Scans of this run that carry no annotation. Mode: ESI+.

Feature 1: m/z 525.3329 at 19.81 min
89.0596:0.60
133.0861:0.67
283.2635:5.53
284.2667:1.29
525.3317:100.00

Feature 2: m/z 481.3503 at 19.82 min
283.2638:1.50
481.3503:100.00

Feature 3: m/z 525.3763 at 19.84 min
283.2631:1.25
525.3755:100.00

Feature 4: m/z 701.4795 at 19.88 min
701.4807:100.00
701.8453:1.34

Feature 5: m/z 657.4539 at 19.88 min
657.4542:100.00
657.8078:1.37

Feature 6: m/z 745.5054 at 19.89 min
463.2514:1.18
535.2719:0.70
745.5076:100.00

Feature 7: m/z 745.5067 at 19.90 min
463.2510:1.16
535.2723:0.84
745.5082:100.00

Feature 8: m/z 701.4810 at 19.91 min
419.2249:0.79
491.2441:0.58
701.4808:100.00

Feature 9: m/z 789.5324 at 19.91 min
124.9999:0.53
184.0734:3.23
185.0771:0.54
507.2769:1.77
579.2978:0.89
593.3149:0.53
789.5332:100.00

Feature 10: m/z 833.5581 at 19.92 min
551.3021:1.95
552.3065:0.60
623.3233:1.12
637.3386:0.50
833.5584:100.00

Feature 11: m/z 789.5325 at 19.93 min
86.0962:0.51
184.0739:3.20
507.2774:1.78
579.2982:1.16
593.3132:0.54
789.5333:100.00

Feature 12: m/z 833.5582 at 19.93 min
551.3035:2.12
552.3063:0.63
623.3238:1.31
637.3391:0.69
833.5587:100.00

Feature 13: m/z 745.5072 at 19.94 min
463.2511:1.16
535.2731:0.75
745.5075:100.00

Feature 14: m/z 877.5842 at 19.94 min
595.3292:2.41
596.3321:0.67
667.3502:1.36
681.3649:0.63
877.5847:100.00

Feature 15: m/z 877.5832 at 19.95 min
199.0936:0.56
595.3286:2.45
596.3323:0.64
667.3497:1.35
681.3660:0.75
877.5840:100.00

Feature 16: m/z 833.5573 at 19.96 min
551.3034:2.15
623.3245:1.20
637.3403:0.60
833.5598:100.00

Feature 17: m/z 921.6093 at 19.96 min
639.3556:2.17
640.3585:0.72
711.3770:1.07
725.3922:0.65
921.6111:100.00

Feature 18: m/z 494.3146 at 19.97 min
87.0439:0.65
89.0595:3.59
133.0860:3.62
177.1124:1.72
309.2792:15.17
310.2824:3.62
494.3133:100.00

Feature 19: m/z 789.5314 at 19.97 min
86.0963:0.53
124.9997:0.56
184.0733:3.07
185.0762:0.55
507.2758:1.04
579.2977:0.66
789.5322:100.00

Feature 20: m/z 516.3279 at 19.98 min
89.0595:2.05
133.0855:1.97
177.1120:0.98
309.2786:11.20
310.2819:2.51
516.3259:100.00

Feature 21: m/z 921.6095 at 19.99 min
639.3547:1.91
640.3585:0.58
711.3754:1.03
725.3920:0.53
921.6103:100.00

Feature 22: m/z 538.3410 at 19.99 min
89.0595:1.54
133.0860:1.42
177.1124:0.72
309.2789:8.20
310.2822:1.75
538.3394:100.00

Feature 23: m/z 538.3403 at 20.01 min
89.0595:1.66
133.0860:1.39
177.1121:0.64
309.2788:8.05
310.2820:1.98
538.3389:100.00

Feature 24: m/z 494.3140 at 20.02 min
89.0594:2.47
133.0857:1.82
177.1123:0.82
309.2788:9.61
310.2822:2.29
494.3132:100.00

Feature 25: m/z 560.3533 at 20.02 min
89.0594:1.18
133.0855:1.00
177.1116:0.59
309.2786:7.26
310.2826:1.66
560.3523:100.00

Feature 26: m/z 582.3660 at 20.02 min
89.0594:0.97
133.0859:1.04
309.2789:6.10
310.2821:1.70
516.3261:0.96
516.8293:0.50
582.3654:100.00

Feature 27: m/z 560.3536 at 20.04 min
89.0598:0.97
133.0860:1.04
309.2792:5.99
310.2826:1.54
560.3533:100.00

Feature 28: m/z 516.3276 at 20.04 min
89.0597:1.07
133.0859:1.13
309.2788:5.85
310.2824:1.64
516.3260:100.00

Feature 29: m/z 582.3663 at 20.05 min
89.0596:0.76
133.0860:1.06
309.2789:5.94
310.2819:1.45
516.3265:0.60
516.8284:0.55
582.3660:100.00

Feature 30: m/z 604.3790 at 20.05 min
89.0598:0.97
133.0860:0.85
309.2791:4.88
310.2822:1.39
538.3392:1.43
538.8411:1.21
604.3783:100.00

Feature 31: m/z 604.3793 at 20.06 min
89.0595:0.97
133.0859:0.56
309.2785:4.94
310.2828:1.11
538.3403:1.77
538.8423:0.99
604.3781:100.00

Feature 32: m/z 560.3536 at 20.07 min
89.0596:0.79
133.0857:0.74
309.2786:5.06
310.2825:1.44
560.3524:100.00

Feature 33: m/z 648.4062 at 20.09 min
309.2779:4.21
582.3657:4.32
582.8694:3.02
648.4056:100.00

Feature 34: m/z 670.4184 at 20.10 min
309.2781:3.44
533.4552:7.53
604.3803:6.45
670.4183:100.00

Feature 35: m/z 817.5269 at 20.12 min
815.5402:8.73
817.5269:100.00

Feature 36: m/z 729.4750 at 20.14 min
664.4575:3.25
727.4951:10.72
729.4755:100.00

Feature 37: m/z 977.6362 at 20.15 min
90.9762:3.74
226.9516:4.64
975.6202:4.87
977.6366:100.00

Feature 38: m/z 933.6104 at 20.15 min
199.1324:3.92
226.9520:3.21
931.5927:6.84
933.6100:100.00

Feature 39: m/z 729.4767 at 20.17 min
664.4507:3.40
727.4944:10.39
729.4752:100.00

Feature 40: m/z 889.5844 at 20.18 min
889.5847:100.00

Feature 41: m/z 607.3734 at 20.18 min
265.9623:3.31
309.2792:4.52
538.3398:4.83
538.8425:3.59
604.8803:21.47
605.3828:10.51
605.4227:6.78
607.3741:100.00

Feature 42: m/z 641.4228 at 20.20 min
215.1286:2.47
309.2798:3.61
607.3755:2.60
641.4231:100.00

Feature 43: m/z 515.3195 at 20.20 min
89.0597:2.57
133.0864:2.35
309.2794:17.11
310.2821:4.06
515.3189:100.00

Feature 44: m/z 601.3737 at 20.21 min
215.1275:2.02
309.2798:4.79
310.2820:0.93
560.3528:1.13
568.3378:1.24
599.4030:0.96
601.3738:100.00

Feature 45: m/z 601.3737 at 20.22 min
89.0586:0.87
215.1279:2.18
309.2786:4.49
568.3361:1.51
568.8402:0.92
599.4024:1.68
601.3738:100.00

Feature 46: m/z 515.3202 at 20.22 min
87.0442:1.55
309.2802:11.61
310.2828:2.62
513.3212:5.24
515.3185:100.00

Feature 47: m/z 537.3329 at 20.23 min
87.0440:1.55
133.0843:1.49
215.1267:1.54
309.2788:13.77
310.2826:2.34
535.3340:32.25
537.3318:100.00

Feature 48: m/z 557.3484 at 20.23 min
87.0433:1.51
215.1288:2.16
309.2789:10.23
310.2827:2.35
555.3763:1.28
557.3470:100.00

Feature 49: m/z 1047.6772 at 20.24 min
309.2784:1.72
577.3222:0.61
765.4249:2.35
766.4306:0.91
837.4466:0.67
859.5714:1.73
860.5793:1.21
981.6107:0.77
1045.6587:2.75
1047.6793:100.00

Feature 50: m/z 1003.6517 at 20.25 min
87.0441:1.30
309.2794:2.80
310.2823:0.67
721.3983:1.21
722.4029:0.64
815.5480:0.85
1001.6368:1.97
1003.6526:100.00

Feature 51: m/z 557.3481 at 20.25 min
215.1277:2.05
309.2787:9.09
310.2823:1.52
555.3771:1.87
557.3475:100.00

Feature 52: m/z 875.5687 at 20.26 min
86.0960:1.10
226.9506:0.90
309.2794:0.99
808.5790:2.74
873.5869:5.15
875.5693:100.00

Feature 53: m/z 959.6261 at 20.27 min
87.0437:0.88
226.9523:0.75
309.2790:3.09
310.2819:0.68
677.3729:0.74
957.6105:2.62
959.6263:100.00

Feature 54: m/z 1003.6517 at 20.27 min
87.0439:0.81
309.2773:1.48
533.2935:0.52
721.3953:1.37
793.4175:0.78
815.5494:0.86
1001.6380:3.03
1003.6518:100.00

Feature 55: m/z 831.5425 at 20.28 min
226.9510:0.98
829.5616:2.95
831.5422:100.00

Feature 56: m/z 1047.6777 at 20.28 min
309.2783:1.34
765.4254:2.51
766.4264:1.11
837.4410:0.89
859.5734:2.08
860.5740:0.94
981.6078:1.14
1045.6630:3.62
1047.6775:100.00

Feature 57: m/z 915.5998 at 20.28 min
87.0438:0.92
309.2782:2.76
310.2830:0.52
705.3641:0.53
913.5844:2.95
915.5992:100.00

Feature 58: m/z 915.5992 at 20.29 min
87.0441:0.81
309.2795:1.78
913.5862:2.68
915.6009:100.00

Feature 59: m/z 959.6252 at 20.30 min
90.9760:0.56
226.9524:0.82
309.2792:1.00
310.2824:0.53
957.6130:3.72
959.6260:100.00

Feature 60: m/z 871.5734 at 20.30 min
87.0436:0.97
226.9520:0.62
309.2787:1.81
310.2824:0.68
869.5582:2.20
871.5733:100.00

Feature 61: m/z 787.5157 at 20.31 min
86.0963:14.94
124.9998:12.67
184.0735:100.00
185.0771:6.96
787.5173:46.63

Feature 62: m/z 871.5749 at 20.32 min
309.2787:1.32
869.5595:2.50
871.5736:100.00

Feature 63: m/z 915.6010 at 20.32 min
309.2791:0.96
913.5843:3.99
915.5997:100.00

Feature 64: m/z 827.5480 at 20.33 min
90.9764:1.96
226.9522:2.22
309.2773:1.73
825.5322:1.95
827.5480:100.00

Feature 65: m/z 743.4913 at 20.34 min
226.9500:2.31
741.5124:3.22
743.4904:100.00

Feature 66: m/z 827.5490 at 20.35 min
90.9761:1.14
226.9516:1.98
309.2794:1.89
825.5298:2.78
827.5480:100.00

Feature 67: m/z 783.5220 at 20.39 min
86.0962:12.21
124.9997:10.87
184.0732:100.00
783.5222:34.20

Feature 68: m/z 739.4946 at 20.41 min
226.9524:6.36
309.2803:6.66
739.4951:100.00

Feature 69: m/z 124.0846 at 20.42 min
79.0538:1.32
83.0603:6.41
106.0650:1.76
122.0965:16.50
124.0870:100.00

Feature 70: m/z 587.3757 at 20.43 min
309.2783:4.40
584.8696:4.87
585.3640:4.46
585.8645:4.42
587.3754:100.00

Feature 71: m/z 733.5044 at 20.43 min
664.4523:4.91
733.5055:100.00

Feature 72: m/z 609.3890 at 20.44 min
309.2784:3.46
606.8810:3.14
607.3864:3.49
607.8876:4.67
609.3884:100.00

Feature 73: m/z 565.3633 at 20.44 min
90.9767:10.66
158.9644:2.58
226.9513:27.61
309.2768:5.09
362.9272:2.48
562.8565:2.92
565.3627:100.00

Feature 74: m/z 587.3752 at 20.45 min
187.1335:2.51
309.2780:1.97
584.8675:2.85
585.3702:4.56
585.8691:2.93
587.3755:100.00

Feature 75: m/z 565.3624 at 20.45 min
90.9766:7.18
226.9516:23.61
362.9268:3.33
562.8543:1.90
563.3493:2.00
565.3621:100.00

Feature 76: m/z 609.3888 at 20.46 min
309.2776:2.55
543.3477:2.75
606.8834:2.74
607.3810:2.53
607.8786:2.52
609.3870:100.00

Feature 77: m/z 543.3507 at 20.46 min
187.1321:4.24
309.2787:4.51
543.3496:100.00

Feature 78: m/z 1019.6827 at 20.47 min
1017.6669:24.77
1019.6821:100.00

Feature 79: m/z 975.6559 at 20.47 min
90.9766:4.04
158.9634:1.89
226.9519:3.90
362.9267:1.83
430.9134:2.98
973.6414:14.78
975.6569:100.00

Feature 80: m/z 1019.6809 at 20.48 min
1017.6655:33.25
1019.6809:100.00

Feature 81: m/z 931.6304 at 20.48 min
865.5807:2.67
929.6127:10.77
931.6295:100.00

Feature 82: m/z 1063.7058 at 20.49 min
90.9765:5.47
226.9518:3.85
1061.6926:42.90
1063.7075:100.00

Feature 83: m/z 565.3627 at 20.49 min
90.9762:14.54
226.9508:44.48
294.9400:3.31
309.2796:5.78
362.9256:5.73
563.3568:4.06
563.8533:4.14
565.3618:100.00

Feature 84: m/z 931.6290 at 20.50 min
865.5862:1.59
929.6165:16.97
931.6298:100.00

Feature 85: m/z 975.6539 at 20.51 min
90.9762:4.12
226.9507:6.74
362.9282:2.49
430.9145:4.66
973.6410:41.36
975.6550:100.00

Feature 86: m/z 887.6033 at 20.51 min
885.5897:10.69
887.6042:100.00

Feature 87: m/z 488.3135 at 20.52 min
226.9504:4.27
488.3123:100.00

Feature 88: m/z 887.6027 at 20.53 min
885.5868:19.82
887.6035:100.00

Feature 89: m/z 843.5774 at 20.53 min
226.9508:3.59
841.5643:5.29
843.5778:100.00

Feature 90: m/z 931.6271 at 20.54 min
226.9509:5.34
929.6154:50.44
931.6299:100.00

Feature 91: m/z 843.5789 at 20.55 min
90.9755:3.07
226.9531:3.09
841.5602:14.50
843.5783:100.00

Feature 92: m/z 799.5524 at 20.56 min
184.0731:6.45
226.9515:6.76
797.5396:5.16
799.5520:100.00

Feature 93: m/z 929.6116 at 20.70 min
927.5994:4.52
929.6151:100.00

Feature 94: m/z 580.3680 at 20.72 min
199.1322:2.35
283.2643:1.37
545.3452:1.66
580.3677:100.00

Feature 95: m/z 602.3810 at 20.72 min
199.1326:2.90
283.2638:2.15
567.8591:1.63
602.3802:100.00

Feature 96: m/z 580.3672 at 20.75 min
199.1327:1.36
577.8641:1.76
580.3672:100.00

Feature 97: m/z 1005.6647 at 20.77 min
1004.6467:11.18
1005.6666:100.00

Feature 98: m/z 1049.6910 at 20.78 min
793.4554:2.39
931.5959:1.89
1047.6663:1.90
1049.6924:100.00

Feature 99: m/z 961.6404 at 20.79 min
959.6218:1.26
961.6406:100.00

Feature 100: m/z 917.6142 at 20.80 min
916.5926:7.07
917.6140:100.00

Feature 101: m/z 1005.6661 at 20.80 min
1003.6402:1.94
1005.6667:100.00

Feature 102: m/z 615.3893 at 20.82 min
199.1321:2.20
309.2791:1.92
310.2798:0.76
613.4286:1.88
613.8862:0.77
615.3900:100.00

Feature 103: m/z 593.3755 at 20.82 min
199.1328:2.11
309.2780:1.45
591.3771:0.66
593.3763:100.00

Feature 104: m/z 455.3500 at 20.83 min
413.2660:5.50
453.3341:7.15
455.3493:100.00

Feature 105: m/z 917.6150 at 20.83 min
916.5970:11.00
917.6154:100.00

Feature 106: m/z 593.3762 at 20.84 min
199.1326:2.41
309.2786:1.76
593.3754:100.00

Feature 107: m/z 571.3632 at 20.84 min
199.1332:1.84
309.2787:1.75
569.4004:1.40
571.3621:100.00

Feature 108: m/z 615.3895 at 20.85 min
199.1319:2.05
309.2795:2.15
310.2809:0.67
613.4272:1.79
615.3891:100.00

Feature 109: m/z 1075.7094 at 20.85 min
793.4532:3.43
794.4553:1.59
865.4705:0.92
903.6009:2.24
904.6022:1.21
1073.7059:1.93
1075.7085:100.00

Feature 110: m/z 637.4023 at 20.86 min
90.9763:1.05
199.1329:3.55
309.2784:2.07
495.4394:1.21
571.3624:1.33
571.8672:1.10
606.3994:2.01
635.4064:2.19
637.4023:100.00

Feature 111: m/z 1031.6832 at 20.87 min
749.4255:2.09
750.4374:0.60
821.4470:0.56
859.5735:0.98
860.5811:0.64
1029.6689:1.78
1031.6820:100.00

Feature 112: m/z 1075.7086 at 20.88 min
793.4546:3.24
794.4576:1.42
865.4710:0.79
903.5982:2.45
904.6053:1.04
1073.7113:3.12
1075.7078:100.00

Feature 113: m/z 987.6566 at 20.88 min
705.4040:0.54
985.6521:1.49
987.6581:100.00

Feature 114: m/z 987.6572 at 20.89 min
705.4047:1.01
985.6453:1.26
987.6570:100.00

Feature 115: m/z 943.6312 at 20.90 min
941.6182:1.30
943.6319:100.00

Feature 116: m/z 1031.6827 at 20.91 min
749.4318:1.52
1029.6852:3.91
1031.6836:100.00

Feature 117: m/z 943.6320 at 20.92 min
661.3737:0.69
941.6168:1.18
943.6320:100.00

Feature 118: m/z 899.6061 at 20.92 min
429.3310:0.85
897.5881:1.86
899.6044:100.00

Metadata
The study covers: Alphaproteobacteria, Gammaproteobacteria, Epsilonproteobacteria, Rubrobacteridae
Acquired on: maXis
Study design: Sixty difficult-to-grow marine and terrestrial bacterial strains from four phyla were cultivated and their intracellular metabolomes profiled by LC-MS/MS. The aim was to compare metabolic potential across strains and phyla and pre-select promising producers of novel natural products. The design has one extract per strain and no treatment groups.
Extract: acetone extract of biomass
Method: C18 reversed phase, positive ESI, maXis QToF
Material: bacterial cells
Project: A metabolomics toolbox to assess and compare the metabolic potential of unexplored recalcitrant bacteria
